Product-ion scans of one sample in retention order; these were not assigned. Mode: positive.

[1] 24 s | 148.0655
84.051 = 100;
84.087 = 21;
130.055 = 15;
133.039 = 5

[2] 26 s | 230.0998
84.051 = 8;
84.088 = 8;
84.967 = 10;
85.035 = 13;
86.103 = 21;
90.953 = 7;
100.028 = 17;
102.978 = 10;
114.030 = 8;
118.093 = 24;
127.038 = 100;
128.038 = 8;
140.004 = 7;
142.093 = 8;
153.959 = 8;
155.979 = 15;
158.016 = 7;
173.987 = 11;
174.988 = 14;
176.029 = 8;
186.008 = 8;
186.111 = 7

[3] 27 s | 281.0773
84.051 = 65;
84.090 = 14;
87.035 = 15;
90.955 = 17;
91.062 = 15;
102.980 = 17;
104.057 = 23;
110.042 = 15;
130.053 = 15;
135.035 = 25;
136.936 = 16;
140.009 = 20;
147.082 = 19;
152.039 = 72;
152.062 = 100;
153.047 = 72;
188.931 = 24;
189.050 = 14;
190.010 = 13;
190.968 = 23;
203.944 = 18;
204.951 = 16

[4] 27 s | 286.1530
79.928 = 18;
84.051 = 100;
95.066 = 13;
110.040 = 20;
116.076 = 37;
121.044 = 14;
123.058 = 12;
128.053 = 19;
130.103 = 20;
135.034 = 21;
136.940 = 16;
137.049 = 19;
152.060 = 60;
153.047 = 37;
154.947 = 28;
158.097 = 18;
159.031 = 15;
181.103 = 10;
190.966 = 10;
227.105 = 11;
269.140 = 10;
286.153 = 52

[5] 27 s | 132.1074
84.052 = 4;
85.054 = 7;
86.104 = 100;
90.061 = 21

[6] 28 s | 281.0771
84.051 = 30;
91.059 = 14;
92.905 = 15;
110.044 = 34;
114.096 = 12;
118.919 = 13;
130.053 = 22;
135.037 = 24;
136.081 = 14;
137.062 = 13;
150.063 = 47;
152.036 = 64;
152.061 = 100;
153.045 = 54;
154.058 = 16;
154.946 = 19;
160.049 = 15;
170.047 = 17;
172.960 = 19;
188.926 = 22;
190.968 = 28;
236.967 = 18

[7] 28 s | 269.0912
93.052 = 5;
95.068 = 4;
110.042 = 6;
119.042 = 7;
121.045 = 16;
137.051 = 100;
138.052 = 4;
139.054 = 33

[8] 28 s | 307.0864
76.029 = 36;
80.059 = 8;
84.051 = 100;
85.047 = 12;
86.102 = 8;
91.061 = 11;
112.029 = 8;
116.024 = 14;
119.057 = 13;
123.050 = 25;
130.055 = 30;
131.050 = 14;
136.082 = 14;
142.037 = 18;
155.085 = 9;
162.026 = 11;
172.954 = 17;
177.040 = 11;
179.054 = 12;
185.043 = 8;
190.968 = 9;
231.046 = 10

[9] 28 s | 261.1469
84.052 = 23;
84.968 = 4;
86.104 = 100;
87.107 = 5;
130.053 = 8;
132.106 = 21

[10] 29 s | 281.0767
84.051 = 27;
84.088 = 16;
84.966 = 17;
86.102 = 13;
104.058 = 16;
110.037 = 25;
123.047 = 24;
130.056 = 22;
137.049 = 18;
150.062 = 20;
152.036 = 54;
152.064 = 100;
153.026 = 18;
153.045 = 40;
158.017 = 20;
170.049 = 19;
170.922 = 18;
176.984 = 13;
185.082 = 11;
190.012 = 12;
190.963 = 20;
264.910 = 13

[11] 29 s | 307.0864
76.029 = 16;
84.051 = 100;
85.047 = 23;
91.061 = 11;
95.055 = 8;
119.055 = 7;
123.050 = 10;
130.056 = 19;
131.049 = 5;
131.997 = 5;
136.080 = 14;
140.007 = 5;
142.053 = 6;
153.070 = 6;
162.021 = 5;
172.955 = 6;
177.034 = 8;
181.064 = 6;
185.041 = 7;
190.970 = 6;
231.045 = 11;
243.045 = 6

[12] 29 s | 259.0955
84.052 = 100;
85.055 = 4;
86.103 = 57;
125.005 = 5;
130.055 = 44;
131.060 = 5;
132.107 = 14;
140.006 = 5

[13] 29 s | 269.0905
93.051 = 5;
110.040 = 5;
119.041 = 6;
121.045 = 21;
137.052 = 100;
138.054 = 8;
139.056 = 22

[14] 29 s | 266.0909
110.043 = 6;
119.041 = 4;
121.045 = 18;
137.051 = 100;
139.056 = 13;
154.944 = 4;
172.957 = 4;
190.969 = 5

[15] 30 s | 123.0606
78.041 = 14;
80.057 = 82;
96.052 = 23;
105.051 = 7;
123.061 = 100

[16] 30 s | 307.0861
76.029 = 23;
80.056 = 6;
83.068 = 5;
84.051 = 100;
85.047 = 25;
86.103 = 6;
91.060 = 8;
96.050 = 6;
116.021 = 5;
123.048 = 7;
130.056 = 27;
131.051 = 12;
136.083 = 10;
154.947 = 6;
158.015 = 6;
162.026 = 13;
172.962 = 6;
177.039 = 9;
185.042 = 13;
189.023 = 5;
231.045 = 9;
235.026 = 7

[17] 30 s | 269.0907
94.047 = 5;
95.067 = 4;
110.040 = 5;
121.045 = 11;
137.051 = 100;
139.055 = 13

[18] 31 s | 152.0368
80.061 = 8;
82.046 = 9;
84.051 = 11;
85.994 = 6;
86.999 = 9;
95.057 = 7;
97.000 = 6;
97.012 = 9;
97.030 = 8;
98.984 = 8;
104.001 = 15;
105.010 = 12;
108.027 = 16;
110.042 = 100;
113.969 = 11;
126.060 = 7;
128.027 = 7;
129.030 = 7;
135.037 = 17;
136.037 = 7;
144.000 = 6;
147.032 = 7

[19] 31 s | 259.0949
84.052 = 100;
86.103 = 82;
130.055 = 44;
132.108 = 18;
158.017 = 4

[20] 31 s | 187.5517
84.052 = 100;
84.090 = 12;
84.969 = 30;
93.054 = 10;
108.087 = 10;
110.065 = 15;
112.015 = 16;
121.980 = 14;
127.034 = 15;
130.051 = 68;
134.013 = 12;
136.962 = 15;
140.003 = 15;
142.051 = 14;
155.982 = 11;
156.978 = 13;
159.061 = 14;
162.049 = 11;
169.929 = 10;
176.012 = 12;
176.987 = 18;
181.985 = 16

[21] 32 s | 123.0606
78.041 = 4;
79.047 = 6;
80.057 = 100;
84.051 = 4;
95.055 = 10;
96.051 = 15;
105.049 = 7;
123.061 = 96

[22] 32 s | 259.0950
84.051 = 100;
86.103 = 64;
130.054 = 31;
132.107 = 17;
140.007 = 4;
158.017 = 7

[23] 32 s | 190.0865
84.051 = 100;
84.088 = 25;
84.969 = 10;
86.103 = 31;
95.070 = 6;
102.063 = 12;
109.034 = 8;
129.025 = 8;
130.056 = 17;
132.104 = 8;
134.985 = 7;
136.067 = 7;
139.004 = 6;
140.011 = 13;
144.037 = 14;
156.967 = 8;
158.018 = 22;
170.920 = 7;
170.968 = 7;
174.975 = 6;
176.028 = 11;
183.985 = 7

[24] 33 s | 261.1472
84.052 = 27;
86.103 = 100;
87.106 = 9;
130.056 = 5;
131.059 = 4;
132.107 = 25;
158.016 = 6;
186.012 = 4

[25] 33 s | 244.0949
84.051 = 64;
84.087 = 29;
106.983 = 16;
112.056 = 44;
113.041 = 100;
116.076 = 35;
130.061 = 25;
130.998 = 13;
136.081 = 18;
136.939 = 26;
140.011 = 17;
141.976 = 14;
154.948 = 37;
158.013 = 13;
162.041 = 23;
174.049 = 13;
174.994 = 14;
175.124 = 19;
186.009 = 15;
190.968 = 43;
199.995 = 18;
208.972 = 14

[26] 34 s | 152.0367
78.991 = 9;
80.059 = 9;
82.046 = 23;
92.056 = 11;
95.013 = 6;
105.008 = 9;
108.050 = 9;
109.045 = 10;
110.040 = 100;
110.064 = 8;
113.970 = 9;
115.009 = 20;
126.060 = 16;
128.029 = 7;
128.991 = 9;
131.007 = 7;
133.086 = 7;
133.981 = 7;
134.950 = 11;
135.036 = 27;
136.041 = 11;
146.037 = 6

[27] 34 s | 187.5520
74.959 = 12;
82.080 = 15;
84.052 = 100;
84.965 = 39;
85.055 = 13;
86.104 = 12;
91.061 = 15;
93.023 = 14;
98.990 = 43;
100.029 = 12;
101.001 = 16;
102.975 = 13;
113.019 = 21;
119.984 = 12;
122.909 = 14;
127.036 = 12;
132.023 = 16;
132.981 = 13;
143.035 = 13;
160.055 = 14;
172.951 = 27;
176.986 = 16

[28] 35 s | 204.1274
84.088 = 9;
84.967 = 19;
85.035 = 100;
98.978 = 5;
103.104 = 5;
105.048 = 5;
108.963 = 4;
134.938 = 6;
136.080 = 5;
142.932 = 5;
144.109 = 13;
145.934 = 6;
151.024 = 5;
154.969 = 6;
158.992 = 6;
164.970 = 4;
166.018 = 6;
174.987 = 30;
176.986 = 17;
178.093 = 5;
199.996 = 10;
204.131 = 23

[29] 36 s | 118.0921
79.061 = 7;
91.062 = 7;
93.078 = 20;
94.996 = 7;
95.057 = 11;
97.003 = 11;
102.052 = 6;
102.964 = 7;
103.060 = 93;
104.002 = 31;
105.050 = 16;
113.008 = 10;
118.093 = 100

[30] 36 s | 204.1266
84.052 = 25;
85.035 = 100;
88.992 = 13;
95.024 = 12;
98.104 = 10;
113.040 = 16;
115.005 = 11;
117.942 = 10;
121.089 = 10;
132.077 = 12;
138.968 = 10;
140.010 = 13;
144.111 = 10;
145.983 = 13;
154.905 = 13;
156.977 = 12;
158.014 = 15;
158.993 = 11;
174.993 = 30;
176.986 = 21;
184.977 = 18;
198.009 = 18

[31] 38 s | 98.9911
80.982 = 6;
81.048 = 10;
82.065 = 4;
89.015 = 10;
90.957 = 8;
98.991 = 100

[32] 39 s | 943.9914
137.050 = 14;
159.024 = 7;
160.028 = 5;
213.995 = 5;
257.976 = 5;
291.069 = 6;
344.027 = 6;
382.855 = 4;
418.438 = 8;
442.478 = 5;
499.017 = 6;
510.834 = 5;
511.294 = 5;
543.917 = 5;
615.463 = 5;
632.870 = 5;
635.839 = 5;
657.102 = 5;
658.350 = 5;
732.793 = 5;
802.418 = 5;
943.990 = 100

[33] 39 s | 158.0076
76.934 = 9;
78.991 = 8;
79.005 = 24;
88.990 = 10;
94.999 = 8;
97.013 = 47;
97.972 = 10;
102.978 = 9;
104.002 = 8;
106.995 = 11;
108.976 = 8;
115.975 = 12;
117.067 = 12;
124.020 = 8;
125.009 = 12;
130.072 = 17;
133.985 = 31;
134.981 = 8;
142.989 = 100;
143.987 = 9;
148.012 = 9;
152.959 = 13

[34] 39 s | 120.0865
77.046 = 8;
91.061 = 12;
93.073 = 7;
95.054 = 14;
97.003 = 8;
103.061 = 100;
104.064 = 11;
105.050 = 28;
106.048 = 7;
120.087 = 96

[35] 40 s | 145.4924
80.999 = 9;
83.056 = 10;
84.051 = 100;
84.964 = 26;
91.059 = 10;
93.026 = 15;
94.996 = 10;
96.017 = 13;
100.031 = 15;
102.972 = 13;
109.036 = 20;
114.051 = 9;
115.971 = 12;
116.009 = 8;
122.023 = 11;
123.971 = 10;
124.985 = 10;
130.981 = 12;
133.981 = 15;
140.004 = 8;
141.030 = 9;
142.983 = 50

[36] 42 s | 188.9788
84.051 = 39;
84.966 = 100;
87.107 = 9;
111.031 = 10;
111.085 = 12;
115.015 = 11;
118.969 = 12;
121.975 = 10;
123.973 = 12;
125.004 = 19;
134.064 = 15;
137.000 = 14;
140.009 = 13;
147.099 = 12;
148.030 = 12;
149.984 = 12;
150.996 = 10;
158.972 = 14;
170.963 = 14;
171.093 = 12;
172.927 = 12;
172.979 = 19

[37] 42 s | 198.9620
84.056 = 15;
84.969 = 17;
97.015 = 48;
100.951 = 21;
106.998 = 24;
108.964 = 24;
118.960 = 18;
125.010 = 19;
130.055 = 28;
134.950 = 49;
135.949 = 20;
138.055 = 13;
142.040 = 19;
151.977 = 12;
153.000 = 15;
154.944 = 14;
156.969 = 16;
174.988 = 100;
176.979 = 30;
181.978 = 16;
188.979 = 23;
194.993 = 15

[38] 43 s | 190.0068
80.057 = 7;
81.066 = 6;
84.051 = 11;
84.966 = 100;
86.104 = 11;
95.023 = 9;
109.024 = 5;
117.011 = 6;
120.008 = 6;
120.969 = 8;
130.047 = 6;
134.950 = 5;
138.993 = 6;
140.014 = 7;
140.971 = 8;
152.958 = 11;
158.018 = 10;
158.980 = 14;
167.932 = 6;
170.961 = 6;
174.974 = 27;
176.969 = 7

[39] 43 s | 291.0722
83.977 = 10;
84.051 = 26;
84.086 = 15;
84.967 = 15;
88.047 = 18;
103.938 = 10;
118.095 = 14;
130.055 = 12;
131.945 = 15;
145.019 = 18;
153.046 = 19;
158.019 = 16;
159.034 = 100;
164.121 = 11;
171.018 = 12;
172.952 = 15;
198.989 = 12;
218.966 = 19;
234.950 = 42;
252.965 = 12;
265.898 = 18;
275.114 = 12

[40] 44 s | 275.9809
99.010 = 5;
101.984 = 4;
144.968 = 5;
153.076 = 4;
167.930 = 5;
170.974 = 12;
176.028 = 5;
186.011 = 6;
188.980 = 5;
198.928 = 9;
201.919 = 6;
204.946 = 4;
211.011 = 7;
216.942 = 11;
217.945 = 6;
234.954 = 100;
235.952 = 10;
236.953 = 7;
252.965 = 35;
254.965 = 5;
257.978 = 5;
263.907 = 5

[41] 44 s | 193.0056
84.966 = 100;
86.101 = 16;
102.972 = 12;
104.991 = 13;
105.960 = 15;
107.054 = 19;
111.012 = 30;
115.997 = 16;
127.037 = 14;
131.093 = 13;
134.945 = 14;
152.986 = 12;
164.076 = 13;
167.026 = 14;
170.921 = 19;
170.969 = 15;
172.961 = 16;
174.991 = 20;
183.018 = 17;
183.920 = 14;
186.937 = 20;
188.984 = 16

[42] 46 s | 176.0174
74.940 = 11;
84.966 = 100;
86.027 = 10;
88.044 = 17;
88.086 = 9;
97.009 = 22;
102.978 = 14;
104.003 = 21;
106.996 = 14;
113.005 = 10;
119.006 = 20;
120.983 = 12;
125.008 = 29;
139.003 = 11;
147.034 = 10;
152.957 = 22;
157.971 = 10;
162.985 = 11;
165.015 = 20;
168.992 = 10;
170.968 = 12;
172.956 = 20

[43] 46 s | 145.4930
84.039 = 16;
84.052 = 13;
85.970 = 6;
86.956 = 6;
86.971 = 8;
91.061 = 7;
94.997 = 18;
97.000 = 27;
100.120 = 11;
103.059 = 9;
104.002 = 27;
104.971 = 6;
115.010 = 6;
117.934 = 7;
124.980 = 26;
128.955 = 8;
130.054 = 9;
133.988 = 47;
134.079 = 13;
138.995 = 7;
142.989 = 100

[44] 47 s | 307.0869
76.029 = 36;
84.052 = 77;
85.045 = 14;
109.059 = 10;
110.067 = 17;
114.030 = 9;
129.072 = 10;
130.054 = 22;
160.077 = 9;
185.042 = 12;
188.978 = 15;
190.969 = 9;
228.888 = 9;
230.936 = 8;
231.044 = 19;
245.906 = 15;
248.919 = 11;
262.893 = 13;
263.909 = 100;
264.905 = 18;
281.918 = 44;
296.892 = 10

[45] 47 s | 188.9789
79.005 = 12;
84.051 = 39;
84.086 = 13;
84.967 = 100;
88.960 = 23;
102.979 = 14;
116.969 = 14;
118.067 = 32;
119.950 = 15;
120.092 = 16;
120.986 = 22;
122.939 = 14;
125.011 = 22;
128.994 = 18;
138.995 = 11;
141.061 = 16;
143.077 = 21;
158.987 = 19;
159.041 = 14;
170.103 = 12;
172.992 = 16;
187.003 = 12

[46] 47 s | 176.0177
74.938 = 11;
77.006 = 13;
79.008 = 20;
84.966 = 100;
88.962 = 14;
92.949 = 11;
95.014 = 22;
113.016 = 11;
114.976 = 11;
115.014 = 12;
121.913 = 11;
125.009 = 32;
132.020 = 15;
136.945 = 14;
138.972 = 27;
146.012 = 13;
147.004 = 12;
153.946 = 24;
156.966 = 38;
165.974 = 15;
170.969 = 22;
172.999 = 19

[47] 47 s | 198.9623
79.060 = 14;
84.969 = 24;
100.073 = 7;
101.000 = 7;
111.018 = 8;
111.989 = 8;
113.020 = 11;
118.928 = 9;
130.022 = 7;
130.055 = 22;
152.960 = 22;
156.978 = 28;
158.006 = 9;
159.975 = 8;
160.049 = 11;
168.971 = 10;
170.977 = 10;
174.983 = 100;
176.985 = 34;
181.981 = 8;
192.987 = 39;
194.998 = 22

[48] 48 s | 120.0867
77.046 = 5;
78.993 = 5;
91.062 = 19;
93.078 = 13;
95.055 = 7;
97.001 = 4;
103.061 = 100;
104.065 = 10;
105.051 = 28;
118.071 = 4;
120.087 = 79

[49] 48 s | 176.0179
84.967 = 100;
86.989 = 20;
91.003 = 19;
97.014 = 53;
102.978 = 25;
104.004 = 17;
106.998 = 37;
111.014 = 17;
116.073 = 20;
118.936 = 21;
125.008 = 38;
125.971 = 19;
136.001 = 16;
136.940 = 27;
142.993 = 25;
145.032 = 21;
149.018 = 25;
152.966 = 16;
156.973 = 53;
169.958 = 20;
170.972 = 18;
172.978 = 18

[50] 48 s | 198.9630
84.051 = 13;
84.970 = 14;
90.953 = 7;
97.000 = 8;
102.975 = 11;
106.997 = 10;
116.939 = 8;
136.947 = 8;
138.959 = 11;
149.991 = 6;
150.970 = 10;
151.032 = 7;
152.951 = 7;
156.974 = 13;
158.980 = 10;
168.967 = 8;
170.966 = 11;
174.985 = 100;
176.985 = 44;
188.977 = 14;
192.987 = 16;
194.994 = 27

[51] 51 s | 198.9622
84.968 = 8;
90.955 = 23;
95.006 = 8;
107.957 = 9;
116.147 = 10;
117.951 = 8;
120.959 = 10;
128.931 = 7;
131.024 = 10;
151.964 = 9;
156.976 = 19;
158.007 = 9;
158.975 = 17;
172.957 = 10;
174.954 = 8;
174.983 = 100;
176.985 = 68;
184.980 = 11;
188.981 = 26;
190.965 = 7;
192.987 = 25;
194.995 = 31

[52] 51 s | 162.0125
84.050 = 20;
84.967 = 85;
86.019 = 13;
90.952 = 13;
93.080 = 12;
97.017 = 11;
97.980 = 14;
98.980 = 11;
103.050 = 19;
104.003 = 57;
105.000 = 10;
109.972 = 14;
120.987 = 34;
125.006 = 10;
125.979 = 12;
133.984 = 34;
134.171 = 15;
138.955 = 14;
142.990 = 100;
143.990 = 12;
152.960 = 14;
153.023 = 18

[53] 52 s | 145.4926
81.044 = 12;
84.053 = 32;
84.965 = 23;
85.970 = 7;
96.999 = 27;
97.979 = 11;
99.055 = 9;
102.977 = 15;
104.002 = 32;
106.968 = 11;
110.985 = 7;
118.075 = 16;
124.977 = 19;
128.054 = 9;
133.985 = 100;
134.985 = 20;
135.983 = 9;
140.010 = 9;
142.990 = 100;
143.057 = 11

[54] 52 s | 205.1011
79.004 = 9;
84.052 = 17;
84.968 = 19;
90.958 = 10;
91.061 = 9;
104.037 = 9;
115.060 = 10;
117.063 = 16;
118.071 = 100;
130.035 = 11;
132.086 = 33;
133.012 = 13;
142.070 = 14;
143.080 = 38;
144.082 = 20;
146.065 = 64;
155.064 = 11;
159.098 = 18;
174.987 = 22;
185.977 = 11;
188.071 = 17;
200.993 = 12

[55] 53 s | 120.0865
77.046 = 5;
91.060 = 21;
93.076 = 8;
95.056 = 14;
97.001 = 8;
103.061 = 100;
104.064 = 9;
105.051 = 27;
120.086 = 76

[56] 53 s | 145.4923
80.940 = 4;
84.051 = 5;
84.968 = 18;
85.989 = 6;
86.973 = 6;
97.961 = 5;
98.017 = 6;
104.002 = 29;
105.001 = 4;
115.015 = 7;
115.974 = 6;
118.033 = 7;
122.022 = 5;
123.019 = 5;
124.985 = 6;
128.995 = 5;
133.986 = 48;
134.989 = 7;
142.989 = 100;
143.992 = 9

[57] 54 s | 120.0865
77.046 = 10;
84.968 = 5;
91.060 = 17;
93.076 = 8;
95.056 = 10;
97.003 = 10;
103.060 = 100;
104.064 = 6;
105.051 = 33;
120.087 = 70

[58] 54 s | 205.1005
83.067 = 11;
84.969 = 21;
85.035 = 14;
91.061 = 12;
97.017 = 13;
115.062 = 22;
118.072 = 93;
130.070 = 26;
132.086 = 31;
142.072 = 19;
143.077 = 44;
144.087 = 30;
146.065 = 100;
146.977 = 18;
147.064 = 19;
154.939 = 11;
160.974 = 11;
170.062 = 16;
183.986 = 11;
188.074 = 40;
200.953 = 13;
205.102 = 13

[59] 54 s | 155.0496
81.052 = 9;
85.047 = 9;
85.995 = 11;
97.004 = 21;
103.984 = 8;
104.002 = 45;
107.008 = 8;
109.042 = 22;
113.967 = 11;
116.985 = 9;
124.979 = 28;
125.965 = 9;
133.002 = 8;
133.986 = 98;
134.131 = 8;
134.947 = 10;
137.041 = 53;
138.958 = 12;
142.945 = 8;
142.989 = 100;
151.993 = 15;
155.052 = 48

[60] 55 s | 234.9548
89.105 = 8;
112.042 = 7;
122.980 = 7;
130.944 = 7;
131.010 = 11;
133.023 = 7;
162.168 = 7;
168.940 = 8;
169.940 = 10;
170.931 = 8;
172.921 = 7;
180.930 = 11;
181.932 = 7;
186.935 = 8;
188.037 = 7;
188.928 = 12;
198.914 = 8;
200.947 = 7;
203.943 = 11;
215.953 = 9;
216.941 = 20;
234.953 = 100

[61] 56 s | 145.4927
80.020 = 10;
84.088 = 7;
84.967 = 32;
85.036 = 8;
90.961 = 6;
91.059 = 8;
95.013 = 15;
98.026 = 7;
99.052 = 6;
103.978 = 10;
104.002 = 27;
116.936 = 6;
124.983 = 18;
133.985 = 62;
134.017 = 6;
134.102 = 5;
134.956 = 15;
134.981 = 9;
142.991 = 100

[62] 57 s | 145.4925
84.050 = 4;
84.965 = 14;
85.971 = 12;
86.999 = 5;
95.041 = 7;
97.005 = 4;
97.982 = 6;
103.063 = 5;
103.999 = 13;
117.058 = 4;
118.069 = 16;
120.011 = 5;
124.980 = 15;
125.141 = 5;
125.979 = 7;
133.981 = 29;
134.946 = 6;
134.984 = 12;
138.996 = 11;
140.956 = 5;
142.990 = 100;
143.990 = 6

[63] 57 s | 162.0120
79.007 = 15;
84.963 = 37;
93.961 = 9;
94.997 = 14;
97.006 = 24;
98.982 = 8;
103.905 = 10;
104.004 = 35;
106.997 = 9;
111.009 = 8;
111.967 = 10;
115.974 = 15;
116.983 = 14;
120.085 = 9;
123.009 = 14;
128.945 = 11;
133.985 = 100;
134.133 = 11;
142.989 = 48;
146.986 = 14;
152.954 = 24;
153.945 = 9

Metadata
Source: Mus musculus
MS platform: impact
Study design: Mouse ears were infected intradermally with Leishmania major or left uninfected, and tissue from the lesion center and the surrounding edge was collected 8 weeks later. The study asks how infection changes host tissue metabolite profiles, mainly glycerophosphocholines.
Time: 8 weeks post-infection
Material: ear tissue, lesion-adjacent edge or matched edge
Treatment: uninfected control
Extract: aqueous (50% methanol)
Project: Leishmania major ear infection Apr 2017
Repository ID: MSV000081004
